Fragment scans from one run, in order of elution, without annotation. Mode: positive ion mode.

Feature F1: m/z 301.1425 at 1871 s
226.0811 36
219.2784 41
216.0739 30
204.0900 51
203.1096 16
202.9230 12
189.0701 100
176.0620 31
127.0567 25
120.1295 13

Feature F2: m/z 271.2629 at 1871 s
254.0914 66
189.0712 47
182.1083 46
181.0917 27
178.0608 41
142.9411 42
134.9050 23
128.0989 21
128.0563 100
116.9093 72

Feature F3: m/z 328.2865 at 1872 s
299.0811 61
268.2625 78
240.2655 74
218.0984 100
211.9509 30
192.0833 64
148.1218 30
111.0798 33
108.0817 75
107.0881 45

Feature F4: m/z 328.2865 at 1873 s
275.0975 20
269.9968 100
238.0585 15
214.0583 24
204.0848 42
201.0630 51
168.8647 22
132.9106 16
132.0505 27
120.0824 12

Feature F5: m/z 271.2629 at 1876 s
267.0997 37
228.0810 42
214.0604 11
203.0780 13
165.0680 18
153.0667 26
151.0471 11
132.8333 25
128.0679 12
102.0435 100

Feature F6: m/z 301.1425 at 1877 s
279.9025 24
217.0884 45
182.0776 100
167.0719 41
164.0609 54
154.0852 23
154.0587 42
144.9427 41
116.9324 82
115.0119 35

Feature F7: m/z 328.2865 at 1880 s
271.0830 35
238.1136 34
200.8919 25
199.1478 30
174.0580 29
134.0907 31
126.9614 41
121.0979 33
110.0607 55
109.0996 100

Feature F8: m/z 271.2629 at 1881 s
267.0453 31
230.0896 33
225.1284 74
204.9244 52
184.9963 35
169.0116 41
167.0794 72
143.0733 100
136.0819 45
103.0758 51

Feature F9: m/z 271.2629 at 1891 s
254.0880 19
232.9983 50
219.1386 19
204.1708 51
196.1064 53
172.9137 69
148.9933 46
134.0158 30
128.0451 27
119.0848 100

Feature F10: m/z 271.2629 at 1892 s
248.3001 9
243.0798 39
198.1410 12
137.0513 6
135.1298 8
128.0578 75
127.1204 7
127.0496 100
103.0398 16
100.8894 7

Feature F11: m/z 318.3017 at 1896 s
310.8169 17
273.2877 12
242.0641 22
238.1562 20
202.0764 25
191.0809 19
154.0641 33
142.9269 100
128.0623 22
115.0512 29

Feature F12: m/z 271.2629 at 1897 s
227.0673 41
186.7998 16
173.8414 11
167.0729 27
153.0516 10
152.9630 100
141.9530 6
131.8656 13
115.0539 51
106.0686 49

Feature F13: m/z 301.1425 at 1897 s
262.0921 14
231.1565 15
218.0952 59
212.2374 44
206.0887 49
204.0743 100
198.0990 56
156.0792 26
110.0993 46
108.0462 83

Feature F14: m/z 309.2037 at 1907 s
293.0029 29
288.9846 25
257.0974 96
240.0812 19
230.0943 19
207.8937 30
202.7640 17
149.0525 29
109.0486 100
107.0478 67

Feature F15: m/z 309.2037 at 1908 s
292.8654 16
257.0540 29
247.8873 14
210.1221 40
194.0922 50
193.0786 30
162.9620 17
162.9170 51
160.9343 62
107.0434 100

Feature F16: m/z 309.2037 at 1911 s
309.2049 43
224.9928 52
216.9142 24
180.9994 30
164.9332 35
117.0683 51
111.1155 24
111.0361 28
110.9872 100
107.0456 44

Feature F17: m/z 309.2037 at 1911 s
286.7558 17
254.7779 19
201.9992 36
195.0250 19
184.0186 100
180.9964 44
140.9734 53
121.0960 28
121.0610 84
107.0730 42

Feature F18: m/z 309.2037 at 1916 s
289.2150 15
274.1361 14
263.1714 14
261.9575 14
238.1813 13
181.0743 30
171.8101 34
154.9686 40
108.0793 100
100.0720 34

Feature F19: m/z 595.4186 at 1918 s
533.3082 41
390.1532 57
382.7061 29
340.2739 27
310.2022 100
275.1188 28
238.0773 35
223.0745 32
202.0583 56
111.0385 34

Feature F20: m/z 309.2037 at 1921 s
292.2241 9
269.1045 5
201.9332 20
132.0435 7
107.1440 6
107.0483 100
106.8474 8

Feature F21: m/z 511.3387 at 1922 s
485.3445 58
422.1548 44
351.3932 59
309.1318 100
273.1310 88
253.0970 78
217.0791 87
192.0797 52
184.1111 43
177.1178 51

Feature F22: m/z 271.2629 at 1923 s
246.9261 18
189.0664 24
185.0188 18
158.8409 11
118.1609 12
118.0586 100
107.0831 46
105.0747 54
103.0803 53
102.0887 24

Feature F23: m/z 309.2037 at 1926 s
254.0085 31
242.1375 24
242.0871 79
207.0949 78
206.0926 100
181.0846 20
171.1167 50
137.1465 27
129.8574 82
108.0545 68

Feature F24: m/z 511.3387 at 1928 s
465.3548 13
231.0999 65
218.1049 20
216.9044 25
206.7587 11
198.0639 11
192.0831 18
152.0679 21
111.1357 11
111.0858 100

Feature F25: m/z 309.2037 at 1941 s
297.1999 36
250.9278 15
192.9017 12
192.0807 25
178.9906 11
177.0549 100
172.0332 13
157.0134 38
144.0751 10
143.0669 44

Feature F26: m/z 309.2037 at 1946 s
296.1400 13
276.1250 15
195.0873 10
182.0688 9
172.0419 7
158.0958 39
129.1296 17
129.0716 100
125.0033 58
101.1056 13

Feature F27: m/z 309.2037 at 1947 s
227.0749 52
224.1059 15
206.0847 45
205.0731 100
197.1416 24
172.1916 25
139.8405 22
134.9830 17
115.0555 32
106.9889 24

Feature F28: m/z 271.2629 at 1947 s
259.1237 22
218.1072 17
218.0848 20
213.9515 38
197.0601 14
196.9663 100
159.0243 21
144.0808 19
135.9134 16
130.0283 26

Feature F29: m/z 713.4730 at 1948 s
657.3596 31
354.1832 46
324.1760 40
291.1118 39
279.1350 55
239.2358 46
155.1082 48
135.1126 49
122.0975 35
109.0829 100

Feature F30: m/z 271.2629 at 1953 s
255.1086 9
246.0856 9
235.8466 14
202.0961 9
154.0591 10
141.0535 5
121.0223 23
115.1398 6
115.1056 18
115.0537 100

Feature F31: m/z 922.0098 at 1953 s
888.9492 52
853.9588 87
794.8746 100
759.4944 73
747.0498 70
679.9880 88
588.4478 88
345.1068 77
228.1341 65
177.1026 61

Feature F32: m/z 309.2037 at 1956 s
292.1591 14
292.0993 21
283.1236 37
194.1180 17
194.0945 21
191.0870 52
166.0575 47
144.0826 100
122.9738 70
107.0459 97

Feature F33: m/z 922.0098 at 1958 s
789.2570 26
732.3206 100
680.1519 67
353.1814 28
281.1299 22
280.0630 28
275.1561 64
180.1025 80
175.9982 44
174.1521 84

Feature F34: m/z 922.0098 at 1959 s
790.9885 100
765.4902 17
520.0564 18
309.1181 28
292.1367 64
250.9104 35
250.1552 20
248.9087 51
177.1647 31
163.0348 38

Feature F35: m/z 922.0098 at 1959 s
678.9653 45
557.2078 43
445.3660 100
422.2058 89
342.0968 57
340.9440 47
326.1634 70
283.1194 43
191.0665 38
132.0890 38

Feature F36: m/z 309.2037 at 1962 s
214.0640 13
208.0368 28
191.0644 17
122.1115 10
122.0558 100
110.9854 13
110.0937 28
108.0496 24
103.0513 12
101.0337 16

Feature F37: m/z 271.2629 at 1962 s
255.1428 9
231.0919 17
230.0888 29
170.9733 12
160.0303 10
140.0746 11
140.0532 17
116.9289 37
107.1404 13
107.0837 100

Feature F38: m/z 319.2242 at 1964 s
247.8988 8
218.0810 13
196.9864 9
186.9320 8
156.1069 12
154.0622 18
140.0459 100
136.0777 19
129.0647 48
110.9893 9

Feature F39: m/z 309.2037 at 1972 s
294.1535 47
294.1100 100
269.1661 76
262.7731 28
250.0972 48
220.1199 45
217.1879 25
195.8069 33
146.0755 36
108.0672 38

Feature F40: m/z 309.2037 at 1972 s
290.8014 5
280.0815 9
275.1005 6
206.0634 9
173.8968 12
159.1399 6
143.1038 19
143.0732 57
132.1486 9
132.0845 100

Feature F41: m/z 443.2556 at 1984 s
384.7342 23
311.8685 26
255.0653 42
248.0738 16
184.0709 16
182.1011 100
169.0817 28
132.1393 14
132.0762 31
102.8573 17

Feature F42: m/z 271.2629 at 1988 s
253.1279 8
253.0853 24
231.0958 72
227.0831 16
197.1077 6
154.1114 12
154.0626 67
152.8647 7
129.0647 19
128.0588 100

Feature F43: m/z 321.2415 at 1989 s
247.1255 53
223.0446 24
219.0989 67
207.1058 37
192.0786 45
161.1814 22
157.0722 30
146.0964 100
117.0536 38
108.0772 40

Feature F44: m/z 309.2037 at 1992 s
303.1972 48
294.3680 33
273.1145 13
220.8812 56
199.0559 31
194.7995 41
171.0576 48
168.0659 49
157.1030 100
117.9830 41

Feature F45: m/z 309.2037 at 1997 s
299.1106 54
236.1435 23
219.0962 22
210.0824 43
197.9653 29
196.0736 100
176.1321 19
152.0597 19
141.0516 44
128.0597 48

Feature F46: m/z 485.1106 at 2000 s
429.8066 12
406.1662 19
391.3794 12
386.3636 19
320.9333 14
189.0601 60
155.1769 18
139.8923 12
105.9896 22
105.0112 100

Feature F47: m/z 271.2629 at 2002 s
266.7850 42
153.1354 24
153.0731 100
143.0740 60
138.9678 26
134.1532 25
130.0604 30
123.1485 42
115.0522 42
102.0900 47

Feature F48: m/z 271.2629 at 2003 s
228.2293 7
228.0831 100
215.2060 7
210.8077 7
207.1757 10
192.0041 8
185.7952 8
152.1387 14
133.1242 20
117.0575 23

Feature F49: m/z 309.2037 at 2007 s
298.7648 25
255.1761 26
252.0841 46
219.2304 30
213.0636 100
209.1056 38
204.9545 35
174.2155 35
172.0709 52

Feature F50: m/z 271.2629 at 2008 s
259.1324 15
259.0924 23
246.1357 9
244.2665 8
230.0792 9
152.0616 7
147.1132 9
142.9683 10
107.0787 100
102.0935 6

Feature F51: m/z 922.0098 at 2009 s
886.5548 100
810.0005 75
799.4001 64
795.0171 72
718.9785 80
700.4518 57
335.1404 68
229.9308 65
222.1088 62
209.9364 78

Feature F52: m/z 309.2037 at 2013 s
298.0978 24
297.0158 38
270.0124 27
246.0086 25
174.2228 15
172.8792 14
158.1386 16
158.0970 100
137.9030 14
114.1171 61

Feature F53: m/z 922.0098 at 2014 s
886.2841 47
862.3452 46
678.9742 45
393.2032 37
356.0648 42
323.1706 48
319.9253 100
315.2416 41
217.0930 52
188.9560 34

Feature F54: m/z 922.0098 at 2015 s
823.9131 27
725.2212 76
638.9847 36
577.1661 59
222.1199 29
215.0208 37
153.1288 56
144.0812 29
125.9876 100
107.0847 48

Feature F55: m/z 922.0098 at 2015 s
791.9678 20
515.1903 20
321.9260 25
320.9127 25
229.9265 100
212.9096 30
209.0802 22
189.0615 18
180.0988 28
137.0511 27

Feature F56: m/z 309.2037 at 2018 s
295.1106 65
233.1136 35
221.0976 18
205.0521 64
145.0871 87
144.0776 23
139.0894 33
127.1543 13
127.0553 100
107.0909 29

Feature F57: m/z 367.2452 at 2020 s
231.0942 61
230.0970 55
220.0758 82
217.0834 48
204.0831 57
202.0736 51
166.0643 62
143.0687 62
128.0526 100
122.0983 58

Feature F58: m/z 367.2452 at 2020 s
230.0868 47
205.0912 35
182.0622 38
178.0634 46
165.0686 59
140.0416 60
136.9613 41
130.0591 68
120.0750 100
118.0551 38

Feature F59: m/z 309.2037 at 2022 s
294.1772 41
258.7936 14
248.3012 13
232.0972 37
231.8690 29
139.0042 49
138.1256 19
125.9854 100
118.9457 19
112.1202 56

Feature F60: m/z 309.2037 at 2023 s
260.0724 47
248.0903 31
232.0927 19
228.0704 28
218.0815 51
215.0547 33
153.0589 100
152.0433 26
130.0598 48
127.0572 38

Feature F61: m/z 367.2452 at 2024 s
246.1210 100
233.0312 44
205.0844 56
203.0684 100
180.0985 59
174.0924 61
144.0755 57
133.1000 41
131.0886 56
124.0676 49

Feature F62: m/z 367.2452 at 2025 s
251.9086 33
230.0805 64
220.0780 71
218.1004 51
207.0988 53
202.0733 96
193.0869 42
157.0203 42
129.0649 100
115.0487 47

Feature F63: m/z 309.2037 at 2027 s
305.0622 10
283.0877 100
263.1172 32
228.1668 11
190.1250 10
185.0115 11
152.0685 41
144.0750 35
137.0927 84
106.0690 52

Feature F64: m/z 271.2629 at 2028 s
269.0902 16
256.3090 19
256.2579 53
246.1363 21
172.0584 35
137.8949 16
126.9673 47
106.0640 31
103.0558 32
102.0901 100

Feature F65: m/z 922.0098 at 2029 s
863.6093 50
790.9828 82
659.2916 45
453.9500 76
433.1963 72
413.1603 48
354.1201 48
251.1216 51
180.1065 65
117.0518 100

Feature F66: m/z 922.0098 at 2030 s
744.4347 44
678.9670 30
377.1519 35
348.1124 32
321.9150 50
319.1821 37
246.1290 34
213.1369 37
180.1000 100
147.1197 56

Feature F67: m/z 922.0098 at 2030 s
658.9460 37
550.2842 55
287.9958 48
259.0946 83
233.9073 61
229.9182 76
191.0522 35
184.0375 74
166.0531 36
165.9358 100

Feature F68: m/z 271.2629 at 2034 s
268.2145 11
205.0865 21
182.0934 42
164.9890 12
164.8680 100
160.1173 27
160.0842 36
144.0780 14
139.0950 16
133.0989 33

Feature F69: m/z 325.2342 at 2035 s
260.2897 5
225.1051 14
203.0674 23
152.1039 5
152.0589 53
142.1456 12
140.0486 33
130.1655 6
130.0606 100
117.0691 10

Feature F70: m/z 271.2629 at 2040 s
255.0822 16
227.0754 100
216.9944 15
165.1927 5
130.0663 17
115.1305 6
115.0574 80
105.0724 45
102.0801 6
102.0427 30

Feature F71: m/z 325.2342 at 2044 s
264.9704 9
255.1472 6
232.1010 15
183.1109 6
179.9653 16
108.9652 6
106.1251 7
106.0673 100
105.1247 5
105.0675 36

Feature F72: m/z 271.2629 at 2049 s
213.0677 7
210.9827 11
210.9504 47
180.1054 8
168.8640 10
143.1139 8
143.0734 29
135.9941 6
128.0695 32
115.0541 100

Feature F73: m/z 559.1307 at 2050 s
538.5841 30
488.1302 28
265.0107 30
229.0515 16
181.0147 22
147.0986 42
140.0593 33
131.0892 100
121.0979 23
103.0514 37

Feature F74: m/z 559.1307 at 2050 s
544.7982 15
309.8020 32
274.7420 41
256.1255 25
256.0847 74
198.0808 25
196.0764 100
192.0727 18
169.2115 16
108.0752 37

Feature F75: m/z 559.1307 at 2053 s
321.6582 18
297.0868 27
248.0984 20
246.1078 100
215.0775 39
152.0521 36
131.0740 28
122.0754 40
119.0675 27
101.0540 18

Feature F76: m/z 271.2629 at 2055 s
266.1659 17
244.1229 14
242.2891 17
242.2284 29
218.0739 100
190.0827 89
129.8499 21
129.0669 36
107.0882 63
105.0661 31

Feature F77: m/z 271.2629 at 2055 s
188.8609 11
188.8184 29
176.0516 34
174.1876 12
154.9317 26
152.9631 100
145.1082 20
145.0730 72
122.0942 16
102.0421 14

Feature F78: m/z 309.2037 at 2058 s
300.7475 15
275.0256 14
273.1089 11
207.8472 19
207.1017 17
182.1415 43
182.0960 100
168.0748 16
155.0013 16
135.0395 80

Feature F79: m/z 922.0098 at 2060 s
845.9225 55
791.8943 29
791.8423 35
790.9983 100
648.9529 30
490.0045 42
489.2171 27
352.1840 49
248.9184 39
160.9568 29

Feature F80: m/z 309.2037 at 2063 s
235.2796 19
230.9268 7
221.1265 16
198.0940 100
168.0852 23
165.1182 14
153.8153 23
145.1058 10
120.9968 18
113.0299 6

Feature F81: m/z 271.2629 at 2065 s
268.1411 17
268.0975 24
238.9320 17
228.1411 18
228.0793 64
187.8300 16
187.1717 18
122.9349 45
119.1461 16
117.0539 100

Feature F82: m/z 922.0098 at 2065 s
791.9805 46
790.9742 52
650.2103 66
596.9796 57
551.8987 67
446.9616 49
404.2129 66
277.9556 100
204.0195 61
144.1764 37

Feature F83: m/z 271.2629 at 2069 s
261.7422 7
202.0709 100
194.2133 7
194.1397 11
194.0563 72
171.9942 6
160.2101 6
135.0155 5
130.0536 13
115.0955 12

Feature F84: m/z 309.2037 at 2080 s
255.9089 31
249.8453 25
239.8286 25
216.0617 49
169.0965 79
159.1187 22
159.0614 100
140.9705 22
128.8731 22
122.9201 26

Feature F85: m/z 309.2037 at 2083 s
293.7674 19
266.2570 23
266.2131 100
250.1271 28
219.1135 19
218.1879 15
144.0800 40
143.0743 25
133.0653 34
119.0826 51

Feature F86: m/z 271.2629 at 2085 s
244.2052 13
232.1169 16
229.1067 16
229.0757 31
225.1129 22
217.0870 18
197.1302 100
127.0544 12
120.1387 19
103.0437 71

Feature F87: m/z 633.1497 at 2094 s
633.1478 22
501.3285 100
358.2773 36
352.0067 42
279.1441 22
279.1092 45
200.1050 20
183.0624 29
171.0770 20
154.9635 32

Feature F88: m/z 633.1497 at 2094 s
588.5071 12
574.9547 10
550.3431 54
522.5559 23
257.1124 20
228.0928 20
206.0814 30
183.0906 21
133.1030 10
128.0538 100

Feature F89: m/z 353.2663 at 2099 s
246.1164 38
230.0951 98
204.0840 59
203.0652 100
194.0802 31
182.0779 77
171.0326 29
158.0995 29
151.0553 73
128.0631 52

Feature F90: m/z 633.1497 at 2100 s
591.5151 38
460.9509 100
360.0491 69
349.1161 39
344.9210 76
285.2366 36
217.1916 43
190.0036 63
180.0793 50
135.0232 59

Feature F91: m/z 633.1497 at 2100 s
507.8680 39
338.1863 22
338.1372 100
332.9871 16
330.1086 14
271.1426 27
220.0840 22
204.1031 13
204.0774 31
108.0413 68

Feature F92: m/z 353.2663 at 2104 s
337.1910 36
227.0514 38
197.1029 76
186.0560 41
182.0984 47
150.1248 44
149.1281 54
130.0688 57
109.0615 38
100.0726 100

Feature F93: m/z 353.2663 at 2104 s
337.1931 25
232.0971 68
178.0800 24
174.0893 18
151.1043 27
151.0653 100
146.1006 40
145.0265 34
125.1015 74
107.0719 29

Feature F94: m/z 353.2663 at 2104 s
266.0774 33
204.0719 42
202.0714 100
179.0438 14
178.9668 90
164.0491 46
158.0794 18
149.1034 16
149.0686 26
104.0617 14

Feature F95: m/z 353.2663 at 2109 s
287.8670 23
194.0964 35
180.0741 32
177.0843 34
166.9389 23
162.0715 32
153.0614 56
142.9090 54
120.0772 100
117.0720 51

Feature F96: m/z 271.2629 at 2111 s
266.1831 16
266.0799 76
261.7054 12
255.1195 21
255.0845 20
227.0815 15
189.0616 38
173.1597 12
129.0513 100
122.9845 12

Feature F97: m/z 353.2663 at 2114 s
273.2010 19
239.1187 29
234.0780 22
229.1047 52
224.9024 16
222.1318 43
208.1455 100
137.0788 59
129.0673 57
123.1156 67

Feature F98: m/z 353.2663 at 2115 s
339.6686 24
255.8182 14
217.7846 16
189.0616 32
178.9630 100
144.0421 53
139.0544 35
128.0957 18
128.0547 72
117.0614 16

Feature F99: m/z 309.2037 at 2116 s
242.8455 5
205.0992 13
205.0597 46
182.1200 22
182.0790 100
152.0929 7
141.0838 15

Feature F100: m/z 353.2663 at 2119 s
319.0026 17
312.9535 16
294.0466 22
194.0867 29
180.0800 100
168.0797 31
156.0753 54
127.0518 19
120.0845 22
111.0827 35

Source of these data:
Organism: Mostuea brunonis
Mass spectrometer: Agilent 6530 QTOF
Study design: Alkaloid extract of Mostuea brunonis stems was profiled by LC-MS to characterize its alkaloids, including sarpagane-type.
Preparation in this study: Stem alkaloid extract analysed on an Agilent 6530 QTOF.
Sample: extract: alkaloid extract; material: stem; method: Agilent 6530 QTOF
Study: Mostuea brunonis stem alkaloid extract
Repository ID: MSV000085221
